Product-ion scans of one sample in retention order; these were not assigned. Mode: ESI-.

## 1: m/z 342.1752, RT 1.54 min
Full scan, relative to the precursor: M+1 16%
79.9564,57 87.0078,3 124.0066,62 205.0408,15 219.0730,7 306.2149,2 324.2283,2 342.1750,100

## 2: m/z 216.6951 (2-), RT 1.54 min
57.0335,10 60.7765,8 60.7797,22 68.9947,12 70.2912,7 80.9160,9 88.0396,11 104.7732,8 133.0456,14 145.0265,49 172.9445,10 172.9926,100 176.9963,16 189.0157,10 197.0037,20 211.2237,9 218.6630,8

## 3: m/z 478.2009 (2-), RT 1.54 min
58.1770,2 60.7764,6 60.7797,4 72.0214,2 78.9577,5 84.6934,3 90.6605,3 98.9457,3 106.9070,2 127.5762,3 165.0534,3 179.9058,2 180.0786,13 193.0733,5 215.6460,30 272.0335,56 302.0055,3 478.1997,100

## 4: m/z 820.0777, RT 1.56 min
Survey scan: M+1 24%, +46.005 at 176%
61.9359,13 115.9364,13 382.6761,14 820.0766,100

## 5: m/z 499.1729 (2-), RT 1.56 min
57.8170,12 60.6284,31 68.9949,16 73.0879,12 89.0232,13 97.8549,13 112.9850,42 120.2809,12 127.8743,14 133.9518,15 217.5052,100 262.7113,13 478.9897,14

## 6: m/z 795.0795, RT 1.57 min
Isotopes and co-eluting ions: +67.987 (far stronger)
218.7625,65 295.0453,29 419.4138,28 461.3163,28 766.4812,32 795.0837,100

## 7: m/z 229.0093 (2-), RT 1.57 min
57.0336,1 60.5761,1 80.9159,29 92.9947,2 142.9916,2 161.0010,2 167.1437,4 178.9927,1 180.9908,2 183.1386,1 185.0570,3 185.1536,2 188.9965,5 209.0034,5 211.1340,3 218.7266,3 218.7532,3 229.0100,100

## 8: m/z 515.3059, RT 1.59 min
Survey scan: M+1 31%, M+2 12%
59.0125,1 60.9252,3 96.9591,9 107.8666,1 215.0466,18 259.2205,1 515.3054,100

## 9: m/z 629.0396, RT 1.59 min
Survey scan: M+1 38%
215.2403,12 215.2668,9 609.0366,2 629.0397,100

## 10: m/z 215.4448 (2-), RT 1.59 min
60.7976,20 72.7847,14 87.0078,25 116.9949,17 125.8722,80 128.9952,23 153.0911,15 153.1282,59 157.8625,16 159.0425,27 166.9923,50 167.0099,18 168.0031,13 171.1023,53 182.8583,18 194.9879,100 195.0061,27 197.1180,24

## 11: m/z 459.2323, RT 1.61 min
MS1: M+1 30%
78.9579,4 108.9413,2 191.1079,33 218.9960,4 219.0204,3 245.0626,3 245.0909,45 253.0640,5 459.2305,100

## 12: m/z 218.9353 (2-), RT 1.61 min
60.7394,16 75.6583,13 88.0394,11 89.0242,14 132.9905,18 135.0241,13 161.4902,11 169.9470,11 170.9871,32 174.9896,94 175.0377,29 178.9924,48 190.9904,44 198.9817,34 198.9996,64 199.0171,13 215.9697,100 215.9951,20

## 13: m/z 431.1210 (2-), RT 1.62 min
68.4654,6 78.9580,8 87.0080,7 125.0965,6 135.2165,6 173.0583,46 187.0970,7 199.0376,70 211.0705,6 217.2046,34 231.0754,100 250.3781,6 355.1674,8 370.9936,6 390.9929,12 403.1910,8 411.0030,24 431.1201,25

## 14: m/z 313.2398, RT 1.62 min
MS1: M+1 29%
57.0333,6 73.0283,6 87.0076,2 97.0650,2 153.0930,2 217.1862,7 217.2136,8 252.9875,3 255.1966,20 264.9891,3 267.2332,18 269.2113,4 272.9968,7 283.2274,4 292.9809,3 293.0056,3 295.2279,8 313.2383,100

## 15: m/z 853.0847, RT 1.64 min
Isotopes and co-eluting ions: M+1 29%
100.9333,10 213.0148,16 219.0516,49 352.0050,13 363.7624,13 389.3427,10 592.4592,11 853.0867,100

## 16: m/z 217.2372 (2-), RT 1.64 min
57.8525,9 60.9280,23 68.9948,16 88.0394,30 93.4739,9 115.5527,8 127.8696,34 133.0461,11 139.6716,9 145.0268,51 146.0821,24 146.4414,8 161.3966,8 168.9911,12 172.9926,100 174.8650,11 188.9974,9 197.0032,18

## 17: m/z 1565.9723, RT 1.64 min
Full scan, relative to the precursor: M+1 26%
117.4399,17 216.8559,100 293.3735,15 387.9863,17

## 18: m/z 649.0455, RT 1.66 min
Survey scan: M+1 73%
57.0335,1 64.0247,1 64.9904,1 111.1230,1 178.9359,1 213.0136,3 215.1728,13 215.1994,6 347.0129,2 367.0262,2 435.0230,18 501.0178,2 542.7404,1 580.0500,2 629.0422,3 649.0458,100

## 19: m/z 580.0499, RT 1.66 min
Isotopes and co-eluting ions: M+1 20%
60.9221,2 88.8854,1 131.0978,1 176.9295,1 224.1665,1 367.0351,9 491.0431,2 559.0329,2 560.0444,2 580.0502,100

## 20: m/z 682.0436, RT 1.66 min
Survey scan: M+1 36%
53.9419,3 92.9953,4 143.0109,21 213.0150,34 217.7896,7 217.8153,14 224.1584,4 228.9708,4 239.0110,5 257.0251,4 453.0339,100 475.4766,4 650.0533,7 682.0445,46

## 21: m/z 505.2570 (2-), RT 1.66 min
60.8031,7 152.9953,11 199.7356,3 215.4814,36 277.1833,5 277.2177,100

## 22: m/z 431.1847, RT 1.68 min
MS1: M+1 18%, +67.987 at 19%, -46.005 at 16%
57.0334,6 59.9461,6 78.9581,16 87.0081,8 125.0960,8 173.0575,48 187.0972,8 199.0377,75 231.0099,8 231.0752,100 341.8172,6 355.1681,10 370.9920,7 385.1809,6 390.9957,19 403.1884,9 411.0045,19 431.1837,42

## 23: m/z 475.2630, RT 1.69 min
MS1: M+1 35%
52.0223,3 55.0095,2 78.9581,46 89.0236,9 101.0227,3 202.0517,3 205.1601,10 207.1025,4 213.0150,7 250.1896,6 269.0613,4 269.0945,29 285.1281,3 414.9846,3 475.2672,100

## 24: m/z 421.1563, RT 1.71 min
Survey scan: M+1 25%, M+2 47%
80.9642,100 122.1406,3 216.0169,7 216.0513,16 380.9944,4 421.1613,5

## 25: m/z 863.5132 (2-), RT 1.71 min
215.6270,100 435.0203,38 501.0070,9 580.0437,14 601.0641,10 629.0504,11 650.0489,14 900.8625,10 934.9667,9 1268.3878,10

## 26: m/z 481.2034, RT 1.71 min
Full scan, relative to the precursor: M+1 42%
58.9308,2 60.9230,5 102.0580,2 133.0653,6 152.9954,2 211.0763,18 227.1079,17 420.9935,4 440.9967,4 461.0011,9 481.2027,100

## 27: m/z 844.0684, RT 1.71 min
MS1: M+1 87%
109.9705,15 121.9656,17 218.1771,100 244.2402,16 281.0029,16 721.9577,17

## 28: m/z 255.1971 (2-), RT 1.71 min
51.9412,1 56.1765,1 57.0333,1 60.5965,1 63.5486,1 68.9946,1 92.9949,2 95.5805,1 112.9845,3 194.9880,1 211.1693,1 211.2070,1 214.9934,2 215.0137,1 218.1599,4 219.8456,3 234.9998,2 255.1969,100

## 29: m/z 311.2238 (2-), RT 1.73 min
183.0119,100 184.0195,10 197.0273,33 198.0353,28 219.1011,11 290.9881,10 293.2130,18 311.2210,72

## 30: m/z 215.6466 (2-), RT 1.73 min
59.0129,10 60.9214,11 73.0287,9 116.9954,10 125.0967,10 125.8724,100 127.8692,10 128.9947,15 153.1276,23 157.8624,24 159.0414,14 166.9920,24 171.1011,20 194.9872,45 195.0052,12 197.1175,13 219.0715,16 219.1054,8

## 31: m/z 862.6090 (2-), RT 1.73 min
60.5701,31 65.1539,20 112.7809,21 213.0148,55 219.0942,100 313.4365,25 453.6975,22 531.8863,24 827.0604,24

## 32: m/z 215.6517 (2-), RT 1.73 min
59.0125,7 60.5677,11 78.9177,6 101.0599,8 125.8725,100 126.8800,7 127.8694,7 128.9947,10 153.1281,15 157.8629,28 159.0417,9 166.9922,22 168.2425,6 171.1023,14 194.9883,35 197.1180,9 219.0683,12 219.0941,20

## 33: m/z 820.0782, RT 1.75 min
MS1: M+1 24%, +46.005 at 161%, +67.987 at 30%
59.9246,12 408.1166,15 588.6982,14 820.0774,100

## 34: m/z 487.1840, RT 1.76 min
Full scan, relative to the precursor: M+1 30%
51.9190,5 73.0398,57 79.0402,4 79.9053,5 85.0396,8 143.9595,5 173.0574,6 201.2508,5 215.1463,14 215.1715,57 230.2506,5 259.1068,100 386.9853,7 487.1832,65

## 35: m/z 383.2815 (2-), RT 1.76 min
59.0127,5 60.6215,6 73.0287,4 79.9561,6 87.0077,15 217.6308,16 217.6561,5 297.2432,6 309.2441,6 314.9860,4 321.2795,18 325.1858,8 337.2754,12 339.2909,9 342.9854,5 347.2612,8 365.2693,17 383.2811,100

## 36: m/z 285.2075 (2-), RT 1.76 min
60.6201,2 78.9579,2 216.9894,4 217.6113,2 217.6377,4 223.2068,19 244.9845,3 264.9864,7 267.1970,51 285.2079,100

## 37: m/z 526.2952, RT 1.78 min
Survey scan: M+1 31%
59.0128,10 60.9256,5 78.9581,10 168.0420,6 203.1802,6 215.0609,35 224.0692,5 242.0801,10 257.2275,26 301.2177,100

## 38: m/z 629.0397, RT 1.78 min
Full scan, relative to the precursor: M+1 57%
60.9245,3 214.9995,2 215.0264,8 215.0618,10 215.0909,2 281.2295,2 330.3656,2 350.1765,2 575.1099,2 609.0345,3 629.0400,100

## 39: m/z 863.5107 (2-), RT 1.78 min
301.7058,56 367.0122,28 393.0997,27 427.2143,29 435.0191,100 446.4514,32 446.8981,25 482.7734,24 580.0482,47 650.0605,34 702.6627,37 702.7748,39

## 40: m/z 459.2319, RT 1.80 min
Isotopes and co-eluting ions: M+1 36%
78.9580,5 191.1075,38 245.0909,31 253.0634,4 438.9865,1 459.2307,100

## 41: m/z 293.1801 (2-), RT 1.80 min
96.9592,48 163.0028,2 191.0714,2 217.0496,7 252.9893,4 272.9963,4 293.1795,100

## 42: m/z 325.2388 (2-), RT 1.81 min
183.0118,33 184.0198,17 197.0276,100 198.0355,56 212.0513,15 217.0408,28 281.2491,32 307.2290,20 325.2349,77

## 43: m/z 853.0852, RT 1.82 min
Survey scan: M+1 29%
78.0422,11 112.9843,13 184.1515,11 213.0146,21 219.0090,55 311.1688,32 414.8133,11 552.8199,12 853.0880,100

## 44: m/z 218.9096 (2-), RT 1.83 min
60.6326,18 60.6355,14 88.0397,19 132.9902,20 135.0255,17 146.0820,18 155.2695,13 158.8916,12 170.9871,42 174.9897,100 175.0381,34 178.9925,51 186.5224,12 190.9915,43 198.9827,56 199.0000,54 217.3783,74

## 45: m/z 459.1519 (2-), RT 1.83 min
60.7597,4 60.7627,6 78.9578,10 158.2669,3 158.3051,3 191.1075,90 215.7562,26 215.7817,6 245.0910,100 253.0628,14 301.7018,4 303.6179,3 459.1537,24

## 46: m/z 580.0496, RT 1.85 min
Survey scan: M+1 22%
56.0219,1 64.9091,1 217.8065,5 268.7902,1 347.8426,1 367.0354,10 491.0481,2 559.0383,2 560.0442,2 580.0501,100

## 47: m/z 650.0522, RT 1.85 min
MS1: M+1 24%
60.9181,9 174.0095,6 177.7982,4 213.0149,23 234.0881,4 435.0221,12 436.0246,12 650.0514,100

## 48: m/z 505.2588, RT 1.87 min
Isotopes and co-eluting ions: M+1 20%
60.9212,3 60.9243,3 78.9581,4 152.9950,15 277.2177,100 505.2608,8

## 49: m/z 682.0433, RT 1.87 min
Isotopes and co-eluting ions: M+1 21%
143.0112,15 213.0143,34 229.0083,4 301.7026,8 452.0363,5 453.0338,100 460.3723,4 650.0490,8 682.0452,41

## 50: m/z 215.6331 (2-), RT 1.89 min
57.2268,6 59.0131,9 60.5680,7 73.0286,6 116.4385,6 125.8725,100 126.8806,9 127.8697,11 128.9947,11 153.1276,15 157.8625,29 166.9930,18 169.1600,8 171.1029,12 194.9876,38 195.0063,13 197.1181,12 219.0998,29

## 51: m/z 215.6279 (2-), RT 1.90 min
59.0131,9 60.7119,8 73.0288,6 116.9946,6 125.8723,100 126.8805,7 127.8689,7 128.9951,8 153.1279,11 157.8631,24 159.0427,9 166.9924,18 167.0112,6 171.1021,7 194.9873,29 195.0065,10 195.9894,6 197.1186,12

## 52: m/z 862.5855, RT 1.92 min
213.0151,46 219.0913,100 347.0136,32 463.0461,24 499.6650,23

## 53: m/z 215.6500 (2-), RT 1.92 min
60.9255,6 60.9286,6 77.2737,4 87.0085,5 125.8724,100 126.8806,5 127.8695,6 153.1278,10 157.8625,29 159.0415,7 166.9923,16 171.1019,7 182.8614,7 192.5784,4 194.9880,25 195.0055,6 197.1188,8 219.0891,12

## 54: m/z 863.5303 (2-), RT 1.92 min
297.3713,30 435.0188,100 580.0509,36 702.3140,54 1056.1050,27 1596.2500,28

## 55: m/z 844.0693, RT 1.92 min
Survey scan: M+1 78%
60.9176,49 60.9207,68 306.1837,44 311.0646,43 325.1852,100 431.6588,42 654.5683,41 728.6262,47 741.6627,50

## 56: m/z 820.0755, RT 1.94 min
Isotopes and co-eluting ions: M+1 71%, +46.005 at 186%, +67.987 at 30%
148.0375,13 362.7241,14 421.3763,17 805.0336,17 820.0774,100

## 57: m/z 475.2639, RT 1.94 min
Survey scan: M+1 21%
54.9009,4 78.9581,100 171.2007,4 205.1595,20 207.1032,5 213.0147,7 269.0619,6 269.0948,67 277.2179,27 278.2210,88 285.1262,11 412.7334,3 414.9902,5 426.9844,4 475.2652,96

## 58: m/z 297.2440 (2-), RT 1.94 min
60.6654,1 63.2560,1 143.8875,1 160.9083,1 164.6663,1 172.1769,1 183.0117,9 184.0192,4 216.8674,5 216.8940,2 228.9894,2 248.9977,1 253.2179,1 256.9839,3 261.8925,1 276.9910,3 297.2434,100 301.6548,1

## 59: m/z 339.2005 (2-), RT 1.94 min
60.6637,3 68.1469,1 87.0071,1 108.4406,1 183.0120,4 197.0272,3 198.0352,3 216.8583,6 216.8841,2 250.9934,2 277.2550,3 278.9853,2 290.9882,3 295.2661,3 298.9934,3 318.9798,2 321.2443,4 339.2010,100

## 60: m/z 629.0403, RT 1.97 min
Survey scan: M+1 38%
114.9771,1 143.1053,2 361.6720,2 541.0346,2 609.0347,3 629.0394,100

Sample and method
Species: Danio rerio
Instrument: Thermo Q Exactive HF-X Orbitrap
Study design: Lipidomics of skeletal muscle from zebrafish lacking Tango2, a gene mutated in human episodic rhabdomyolysis, compared with wild-type siblings. The study asks how Tango2 deficiency alters glycerolipid composition at the basal state.
Genotype: wild type
Method: reversed phase C18, positive/negative switching, lipidomics
Material: muscle
Time: 4 weeks
Sample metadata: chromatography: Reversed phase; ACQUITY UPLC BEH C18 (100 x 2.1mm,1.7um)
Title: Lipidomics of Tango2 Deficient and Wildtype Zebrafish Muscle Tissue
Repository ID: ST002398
